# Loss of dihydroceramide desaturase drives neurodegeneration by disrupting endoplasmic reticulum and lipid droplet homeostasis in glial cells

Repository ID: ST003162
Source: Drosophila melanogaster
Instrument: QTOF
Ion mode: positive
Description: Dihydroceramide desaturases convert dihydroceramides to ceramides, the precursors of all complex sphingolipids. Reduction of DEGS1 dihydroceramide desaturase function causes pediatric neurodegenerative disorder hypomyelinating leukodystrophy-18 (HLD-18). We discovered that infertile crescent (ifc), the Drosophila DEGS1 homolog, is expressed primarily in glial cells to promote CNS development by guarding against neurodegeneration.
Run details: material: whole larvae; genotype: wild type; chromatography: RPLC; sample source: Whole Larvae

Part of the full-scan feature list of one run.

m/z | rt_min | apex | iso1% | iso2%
912.478 | 13.58 | 1.4e3 | 41 | -
809.469 | 13.59 | 2.7e3 | 60 | -
900.451 | 13.59 | 2.7e3 | - | -
754.462 | 13.64 | 2.3e3 | - | -
732.481 | 13.66 | 7.4e3 | 45 | 12
568.428 | 13.69 | 1.6e3 | - | -
781.485 | 13.69 | 1.5e3 | - | -
715.452 | 13.70 | 2.8e3 | 51 | -
803.467 | 13.70 | 1.4e3 | 47 | -
710.496 | 13.71 | 4.9e3 | 52 | -
693.470 | 13.71 | 1.6e3 | 64 | -
477.360 | 13.73 | 2.7e3 | - | -
493.349 | 13.73 | 1.9e3 | - | -
123.090 | 13.74 | 1.8e3 | - | -
712.489 | 13.74 | 5.4e3 | - | -
660.460 | 13.79 | 8.0e3 | 46 | 12
713.493 | 13.79 | 3.0e3 | - | -
682.442 | 13.79 | 1.8e3 | 53 | -
656.426 | 13.79 | 5.7e3 | 43 | -
678.409 | 13.80 | 2.1e3 | 54 | -
463.371 | 13.81 | 2.0e3 | - | -
488.395 | 13.82 | 2.5e3 | - | -
493.422 | 13.82 | 1.8e3 | - | -
736.492 | 13.82 | 1.6e3 | - | -
595.412 | 13.83 | 4.0e3 | 40 | -
149.024 | 13.83 | 2.0e3 | - | -
934.637 | 13.84 | 2.0e3 | - | -
1031.460 | 13.84 | 1.7e3 | 58 | -
519.345 | 13.84 | 1.0e4 | 38 | 17
877.481 | 13.84 | 7.2e3 | 43 | 16
283.227 | 13.84 | 2.3e3 | - | -
498.415 | 13.85 | 8.0e3 | 35 | -
871.470 | 13.85 | 3.0e3 | - | -
1053.443 | 13.85 | 2.0e3 | 63 | 25
582.509 | 13.85 | 1.6e3 | 52 | -
766.536 | 13.86 | 3.8e3 | 51 | 20
274.274 | 13.86 | 3.1e3 | - | -
136.112 | 13.86 | 2.4e3 | - | -
1075.425 | 13.87 | 1.6e3 | 61 | -
945.468 | 13.88 | 1.5e3 | 59 | -
786.576 | 13.89 | 5.0e3 | - | -
787.578 | 13.92 | 2.9e3 | 33 | -
818.491 | 13.92 | 2.8e3 | 43 | -
766.478 | 13.93 | 5.7e3 | 46 | 18
835.482 | 13.93 | 1.6e3 | - | -
886.479 | 13.93 | 1.5e3 | 57 | -
719.485 | 13.93 | 3.9e3 | 48 | -
820.606 | 13.93 | 1.5e3 | 49 | -
763.449 | 13.94 | 3.0e3 | 45 | -
926.468 | 13.94 | 1.4e3 | 56 | -
741.467 | 13.95 | 7.2e3 | 45 | 17
653.462 | 13.96 | 3.0e3 | 40 | -
543.364 | 13.98 | 1.4e3 | - | -
780.478 | 13.99 | 3.3e3 | - | -
802.460 | 13.99 | 1.5e3 | - | -
662.466 | 14.01 | 1.4e3 | - | -
781.481 | 14.02 | 2.0e3 | - | -
642.210 | 14.02 | 1.4e3 | - | -
682.442 | 14.03 | 3.0e3 | 37 | -
463.375 | 14.04 | 2.8e3 | 36 | -
792.494 | 14.05 | 6.9e3 | 41 | 23
844.507 | 14.06 | 3.9e3 | 45 | 15
139.123 | 14.06 | 2.7e3 | - | -
861.497 | 14.06 | 2.1e3 | 42 | -
520.348 | 14.07 | 5.3e3 | 41 | -
812.591 | 14.07 | 4.4e3 | 48 | 17
822.482 | 14.07 | 4.1e3 | 54 | 30
952.482 | 14.07 | 2.0e3 | 56 | -
912.494 | 14.07 | 1.9e3 | - | -
738.505 | 14.08 | 6.8e3 | 42 | 13
974.464 | 14.08 | 1.5e3 | 68 | -
828.563 | 14.08 | 1.4e3 | 56 | -
498.415 | 14.08 | 7.9e3 | 34 | -
801.552 | 14.08 | 3.4e3 | 65 | 18
983.751 | 14.08 | 2.4e3 | 51 | 27
255.196 | 14.08 | 1.9e3 | - | -
758.551 | 14.08 | 1.6e3 | - | -
582.509 | 14.08 | 1.4e3 | - | -
283.227 | 14.09 | 1.9e3 | - | -
125.107 | 14.11 | 4.5e3 | - | -
462.430 | 14.11 | 1.5e3 | - | -
360.363 | 14.12 | 1.7e3 | - | -
612.163 | 14.13 | 3.4e3 | 55 | 40
131.163 | 14.13 | 2.6e3 | - | -
502.423 | 14.13 | 2.2e3 | - | -
691.510 | 14.14 | 4.6e3 | - | -
101.115 | 14.14 | 1.8e3 | - | -
129.139 | 14.18 | 1.9e3 | - | -
648.460 | 14.19 | 2.5e3 | 42 | -
164.922 | 14.19 | 1.3e3 | - | -
789.465 | 14.25 | 3.1e3 | 46 | -
730.439 | 14.25 | 1.6e3 | 50 | -
716.463 | 14.26 | 2.6e3 | 44 | -
846.622 | 14.26 | 2.1e3 | 48 | -
507.346 | 14.26 | 1.5e3 | - | -
767.483 | 14.27 | 9.4e3 | 50 | 18
491.371 | 14.27 | 2.9e3 | - | -
736.559 | 14.27 | 1.9e3 | - | -
745.501 | 14.28 | 5.4e3 | 54 | -
512.503 | 14.28 | 1.9e3 | 37 | -
708.459 | 14.28 | 3.7e3 | 51 | -
904.499 | 14.29 | 2.2e3 | - | -
859.533 | 14.31 | 9.9e3 | 51 | 15
903.496 | 14.32 | 3.8e3 | - | -
131.112 | 14.32 | 3.4e3 | - | -
545.361 | 14.34 | 7.9e3 | 39 | -
524.431 | 14.34 | 4.9e3 | 39 | -
503.371 | 14.35 | 1.0e4 | - | -
652.514 | 14.35 | 1.8e3 | 48 | -
692.507 | 14.36 | 3.8e3 | 45 | -
498.415 | 14.36 | 2.5e3 | 36 | -
113.081 | 14.36 | 2.4e3 | - | -
798.943 | 14.37 | 2.0e3 | - | -
85.051 | 14.37 | 2.7e3 | - | -
797.941 | 14.39 | 3.2e3 | 102 | -
153.139 | 14.39 | 3.1e3 | - | -
870.523 | 14.41 | 1.8e3 | 60 | -
495.345 | 14.42 | 4.4e3 | 41 | -
838.607 | 14.42 | 1.8e3 | 69 | -
517.386 | 14.42 | 1.4e3 | - | -
764.521 | 14.42 | 4.9e3 | 54 | -
818.509 | 14.42 | 4.2e3 | 57 | 31
765.022 | 14.43 | 2.0e3 | 131 | -
785.467 | 14.44 | 3.7e3 | - | -
806.493 | 14.44 | 2.6e3 | 59 | -
748.558 | 14.45 | 2.6e3 | - | -
474.415 | 14.46 | 7.2e3 | 42 | -
439.379 | 14.46 | 3.8e3 | - | -
257.211 | 14.46 | 3.3e3 | - | -
836.470 | 14.46 | 1.4e3 | - | -
125.000 | 14.47 | 1.6e3 | - | -
1101.760 | 14.48 | 4.1e3 | 107 | -
1434.502 | 14.48 | 2.5e3 | 99 | -
1177.735 | 14.48 | 2.4e3 | - | -
773.500 | 14.48 | 1.8e3 | - | -
1498.005 | 14.48 | 1.5e3 | 106 | -
1075.254 | 14.48 | 1.4e3 | 121 | -
826.473 | 14.48 | 1.4e3 | - | -
902.468 | 14.49 | 8.1e3 | 48 | -
734.477 | 14.49 | 7.6e3 | 55 | 14
1416.005 | 14.49 | 3.6e3 | 99 | 45
1437.991 | 14.49 | 2.5e3 | 101 | 51
1446.998 | 14.49 | 1.6e3 | - | -
1445.496 | 14.49 | 1.5e3 | 165 | -
571.471 | 14.49 | 1.4e3 | - | -
1419.022 | 14.50 | 6.2e3 | 159 | -
1067.269 | 14.50 | 5.3e3 | 123 | -
1107.243 | 14.50 | 1.7e3 | 111 | 90
1120.749 | 14.50 | 1.7e3 | 107 | -
757.488 | 14.50 | 1.6e3 | 108 | -
371.739 | 14.50 | 1.4e3 | - | -
1460.992 | 14.50 | 1.4e3 | - | -
184.073 | 14.51 | 7.0e3 | - | -
717.018 | 14.51 | 3.5e3 | - | -
1112.256 | 14.51 | 2.8e3 | 111 | -
772.499 | 14.51 | 2.7e3 | - | -
824.472 | 14.51 | 2.6e3 | - | -
1109.750 | 14.51 | 2.1e3 | 92 | -
1166.744 | 14.51 | 1.7e3 | - | -
746.496 | 14.51 | 1.7e3 | - | -
749.503 | 14.51 | 1.5e3 | 102 | -
783.996 | 14.51 | 1.4e3 | - | -
1101.260 | 14.52 | 3.1e3 | - | -
723.497 | 14.52 | 2.8e3 | 80 | -
1146.250 | 14.52 | 1.9e3 | 111 | -
840.482 | 14.52 | 1.5e3 | - | -
573.488 | 14.52 | 3.7e3 | 52 | -
825.476 | 14.52 | 2.6e3 | 76 | -
674.475 | 14.52 | 2.5e3 | - | -
788.475 | 14.52 | 2.4e3 | 62 | -
1177.234 | 14.52 | 1.9e3 | 90 | -
100.076 | 14.52 | 1.5e3 | - | -
1462.002 | 14.52 | 1.4e3 | - | -
1107.743 | 14.53 | 1.9e3 | 69 | -
783.495 | 14.53 | 1.4e3 | - | -
787.467 | 14.53 | 1.4e3 | - | -
734.995 | 14.54 | 1.7e3 | - | -
1147.253 | 14.54 | 1.5e3 | - | -
913.439 | 14.54 | 1.4e3 | 74 | -
856.461 | 14.54 | 1.4e3 | - | -
924.449 | 14.55 | 4.5e3 | 53 | 20
827.456 | 14.55 | 2.0e3 | 49 | -
599.503 | 14.56 | 2.8e3 | 50 | -
846.455 | 14.56 | 2.6e3 | 57 | -
784.464 | 14.57 | 8.2e3 | - | -
524.431 | 14.57 | 7.7e3 | 37 | 15
833.623 | 14.57 | 5.0e3 | 53 | 20
786.464 | 14.57 | 3.3e3 | - | -
756.543 | 14.57 | 2.1e3 | - | -
862.479 | 14.57 | 8.3e3 | 46 | 11
908.469 | 14.57 | 2.1e3 | 62 | -
771.516 | 14.57 | 1.9e3 | - | -
930.466 | 14.57 | 1.9e3 | 46 | -
788.543 | 14.58 | 6.8e3 | 45 | 15
914.494 | 14.58 | 2.8e3 | - | -
793.498 | 14.58 | 2.5e3 | - | -
946.433 | 14.58 | 2.1e3 | 48 | -
283.227 | 14.59 | 1.8e3 | - | -
545.360 | 14.60 | 6.4e3 | 37 | 18
441.297 | 14.60 | 2.6e3 | - | -
220.935 | 14.60 | 2.3e3 | - | -
113.081 | 14.60 | 2.0e3 | - | -
85.051 | 14.60 | 1.8e3 | - | -
803.242 | 14.60 | 1.8e3 | 81 | 59
114.091 | 14.60 | 1.5e3 | - | -
146.165 | 14.61 | 3.7e3 | - | -
517.387 | 14.61 | 3.7e3 | 40 | -
317.241 | 14.61 | 1.6e3 | - | -
123.089 | 14.61 | 1.6e3 | - | -
520.436 | 14.61 | 1.5e3 | - | -
57.070 | 14.61 | 1.4e3 | - | -
242.918 | 14.61 | 1.4e3 | - | -
201.103 | 14.61 | 1.4e3 | - | -
93.037 | 14.61 | 1.3e3 | - | -
239.225 | 14.62 | 3.1e3 | - | -
88.087 | 14.62 | 2.9e3 | - | -
225.209 | 14.62 | 1.9e3 | - | -
160.181 | 14.62 | 1.7e3 | - | -
82.913 | 14.62 | 1.4e3 | - | -
425.215 | 14.62 | 1.4e3 | - | -
198.953 | 14.62 | 1.4e3 | - | -
533.360 | 14.62 | 2.0e3 | 47 | -
451.412 | 14.62 | 1.7e3 | - | -
512.503 | 14.62 | 1.6e3 | - | -
118.122 | 14.62 | 1.4e3 | - | -
677.461 | 14.63 | 1.5e3 | 48 | -
158.962 | 14.63 | 1.5e3 | - | -
280.264 | 14.63 | 1.5e3 | - | -
739.513 | 14.64 | 7.8e3 | 82 | -
655.479 | 14.64 | 4.5e3 | 43 | -
940.507 | 14.64 | 2.4e3 | - | -
837.497 | 14.65 | 8.9e3 | 56 | 13
810.480 | 14.65 | 8.7e3 | - | -
888.495 | 14.65 | 5.9e3 | 58 | 14
860.643 | 14.65 | 2.2e3 | - | -
836.481 | 14.65 | 2.0e3 | - | -
956.482 | 14.65 | 1.7e3 | - | -
972.447 | 14.65 | 1.4e3 | - | -
1104.279 | 14.66 | 4.2e3 | 114 | -
771.501 | 14.66 | 4.0e3 | - | -
1456.036 | 14.66 | 3.1e3 | 79 | 66
951.469 | 14.66 | 2.1e3 | - | -
872.470 | 14.66 | 2.1e3 | 65 | -
729.023 | 14.66 | 2.0e3 | - | -
928.483 | 14.67 | 7.5e3 | 47 | -
1469.544 | 14.67 | 2.1e3 | 105 | -
760.509 | 14.67 | 1.4e3 | - | -
798.512 | 14.67 | 3.0e3 | - | -
1146.768 | 14.67 | 2.4e3 | 53 | -
851.491 | 14.67 | 2.3e3 | 56 | -
1458.546 | 14.67 | 1.7e3 | 151 | -
1434.052 | 14.68 | 6.8e3 | 94 | 39
1152.283 | 14.68 | 2.9e3 | - | -
1217.260 | 14.68 | 1.7e3 | - | -
1511.533 | 14.68 | 1.5e3 | 99 | -
1550.537 | 14.68 | 1.3e3 | 133 | -
1115.281 | 14.69 | 2.1e3 | - | -
1516.544 | 14.69 | 1.8e3 | - | -
1149.276 | 14.69 | 1.7e3 | - | -
784.008 | 14.69 | 1.6e3 | - | -
1525.039 | 14.69 | 1.4e3 | - | -
1126.276 | 14.70 | 1.6e3 | - | -
1142.286 | 14.70 | 1.5e3 | - | -
1473.059 | 14.71 | 8.2e3 | 22 | -
636.460 | 14.71 | 7.7e3 | 38 | -
788.544 | 14.71 | 4.2e3 | - | -
184.073 | 14.72 | 1.0e4 | - | -
1106.292 | 14.72 | 6.8e3 | 149 | -
827.547 | 14.72 | 5.1e3 | - | -
1473.559 | 14.72 | 4.5e3 | - | -
749.513 | 14.72 | 4.1e3 | 75 | -
1114.278 | 14.72 | 2.1e3 | 134 | -
125.000 | 14.72 | 2.1e3 | - | -
1479.543 | 14.72 | 1.6e3 | 119 | -
1517.047 | 14.72 | 1.6e3 | - | -
1471.054 | 14.72 | 9.6e3 | 193 | -
1522.036 | 14.73 | 1.9e3 | 94 | -
1513.536 | 14.73 | 1.5e3 | 113 | -
1465.081 | 14.73 | 1.4e3 | - | -
1539.044 | 14.73 | 1.4e3 | 138 | -
814.490 | 14.74 | 2.4e3 | - | -
1148.773 | 14.74 | 2.1e3 | - | -
1168.266 | 14.74 | 1.6e3 | - | -
1206.269 | 14.74 | 1.5e3 | - | -
1533.030 | 14.74 | 1.5e3 | 122 | -
831.499 | 14.75 | 5.1e3 | 53 | -
783.505 | 14.76 | 1.7e3 | - | -
1512.032 | 14.76 | 1.7e3 | 96 | 100
775.518 | 14.76 | 1.4e3 | - | -
1118.791 | 14.76 | 1.1e4 | - | -
1140.283 | 14.76 | 3.5e3 | 147 | -
717.526 | 14.76 | 2.1e3 | - | -
1227.799 | 14.76 | 1.6e3 | - | -
1550.537 | 14.76 | 1.5e3 | - | -
1125.273 | 14.76 | 1.4e3 | - | -
1525.539 | 14.76 | 1.4e3 | - | -
1216.759 | 14.77 | 2.0e3 | - | -
1186.273 | 14.77 | 1.9e3 | - | -
1152.782 | 14.77 | 1.5e3 | - | -
384.747 | 14.78 | 1.6e3 | - | -
1226.806 | 14.79 | 2.1e3 | - | -
872.471 | 14.79 | 2.1e3 | - | -
1160.275 | 14.79 | 2.0e3 | 74 | -
714.505 | 14.79 | 2.0e3 | - | -
366.373 | 14.79 | 1.6e3 | - | -
1146.267 | 14.79 | 1.6e3 | - | -
1119.793 | 14.79 | 1.5e3 | - | -
700.490 | 14.80 | 1.7e3 | - | -
1486.051 | 14.80 | 1.3e3 | 109 | -
465.394 | 14.81 | 8.7e3 | 31 | -
1147.269 | 14.81 | 2.0e3 | 76 | -
1125.774 | 14.81 | 2.0e3 | - | -
799.515 | 14.81 | 1.8e3 | - | -
1216.256 | 14.81 | 1.7e3 | 113 | -
1498.024 | 14.81 | 1.6e3 | - | -
866.499 | 14.81 | 1.5e3 | - | -
1490.026 | 14.81 | 1.3e3 | 128 | -
257.211 | 14.81 | 7.2e3 | 21 | -
283.227 | 14.81 | 4.9e3 | - | -
1151.279 | 14.81 | 3.2e3 | 107 | -
851.491 | 14.81 | 2.7e3 | 53 | -
483.405 | 14.81 | 2.5e3 | - | -
1185.773 | 14.81 | 2.1e3 | - | -
1205.767 | 14.81 | 2.0e3 | - | -
776.019 | 14.81 | 1.7e3 | - | -
1159.774 | 14.81 | 1.6e3 | 96 | -
1468.037 | 14.81 | 1.4e3 | 126 | 105
760.494 | 14.82 | 4.2e3 | 54 | -
850.489 | 14.82 | 2.5e3 | - | -
930.488 | 14.82 | 1.4e3 | - | -
837.498 | 14.83 | 7.4e3 | 47 | -
950.465 | 14.83 | 3.5e3 | 54 | -
1550.034 | 14.83 | 1.6e3 | - | -
85.910 | 14.83 | 1.4e3 | - | -
429.431 | 14.83 | 1.4e3 | - | -
934.486 | 14.83 | 1.4e3 | - | -
810.481 | 14.84 | 5.9e3 | 55 | 51
512.430 | 14.84 | 2.6e3 | - | -
1182.764 | 14.84 | 1.4e3 | - | -
790.596 | 14.85 | 2.9e3 | - | -
836.481 | 14.85 | 1.9e3 | - | -
1185.273 | 14.85 | 1.9e3 | - | -
882.477 | 14.85 | 1.5e3 | - | -
101.115 | 14.85 | 1.4e3 | - | -
776.520 | 14.85 | 1.4e3 | - | -
853.474 | 14.85 | 1.4e3 | - | -
822.513 | 14.86 | 3.1e3 | - | -
774.574 | 14.86 | 2.1e3 | - | -
57.070 | 14.86 | 1.4e3 | - | -
888.495 | 14.86 | 4.9e3 | 57 | -
1105.282 | 14.86 | 2.2e3 | - | -
1104.279 | 14.86 | 1.9e3 | - | -
734.497 | 14.87 | 9.3e3 | 50 | -
859.639 | 14.87 | 4.4e3 | - | -
521.361 | 14.87 | 3.5e3 | - | -
139.123 | 14.88 | 2.7e3 | - | -
88.087 | 14.88 | 1.9e3 | - | -
1436.055 | 14.88 | 1.7e3 | - | -
1459.526 | 14.88 | 1.5e3 | - | -
149.023 | 14.88 | 1.5e3 | - | -
296.258 | 14.89 | 1.6e3 | - | -
1392.005 | 14.90 | 4.2e3 | 86 | 37
740.015 | 14.90 | 2.9e3 | 22 | -
146.165 | 14.90 | 2.4e3 | - | -
859.519 | 14.90 | 2.0e3 | 35 | -
118.123 | 14.90 | 1.7e3 | - | -
729.024 | 14.90 | 1.4e3 | 120 | -
482.457 | 14.91 | 3.1e3 | 41 | -
464.446 | 14.91 | 2.1e3 | - | -
131.112 | 14.91 | 1.9e3 | - | -
420.322 | 14.91 | 1.8e3 | - | -
201.103 | 14.91 | 1.5e3 | - | -
1413.987 | 14.91 | 4.0e3 | 85 | 37
762.575 | 14.91 | 2.8e3 | - | -
504.439 | 14.91 | 2.7e3 | - | -
940.510 | 14.91 | 2.6e3 | 53 | -
1435.975 | 14.91 | 1.8e3 | 108 | 51
403.233 | 14.91 | 1.8e3 | - | -
304.300 | 14.91 | 1.7e3 | - | -
860.421 | 14.92 | 2.5e3 | 42 | -
444.405 | 14.92 | 2.0e3 | - | -
517.387 | 14.92 | 2.0e3 | 42 | -
873.481 | 14.92 | 2.0e3 | 44 | -
449.360 | 14.92 | 1.5e3 | - | -
706.440 | 14.93 | 8.4e3 | 39 | 12
742.479 | 14.93 | 7.3e3 | 41 | 18
749.580 | 14.93 | 3.8e3 | 51 | 18
1323.943 | 14.93 | 3.6e3 | 87 | 51
879.495 | 14.93 | 3.2e3 | 45 | -
155.129 | 14.93 | 1.8e3 | - | -
936.653 | 14.93 | 1.6e3 | 64 | -
512.504 | 14.93 | 1.5e3 | - | -
85.051 | 14.93 | 1.5e3 | - | -
186.222 | 14.93 | 1.5e3 | - | -
441.298 | 14.93 | 1.4e3 | - | -
521.456 | 14.94 | 1.0e4 | 35 | -
763.594 | 14.94 | 8.1e3 | 42 | 16
700.431 | 14.94 | 5.5e3 | 41 | 17
427.379 | 14.94 | 2.9e3 | 32 | -
1345.924 | 14.94 | 2.7e3 | 76 | 48
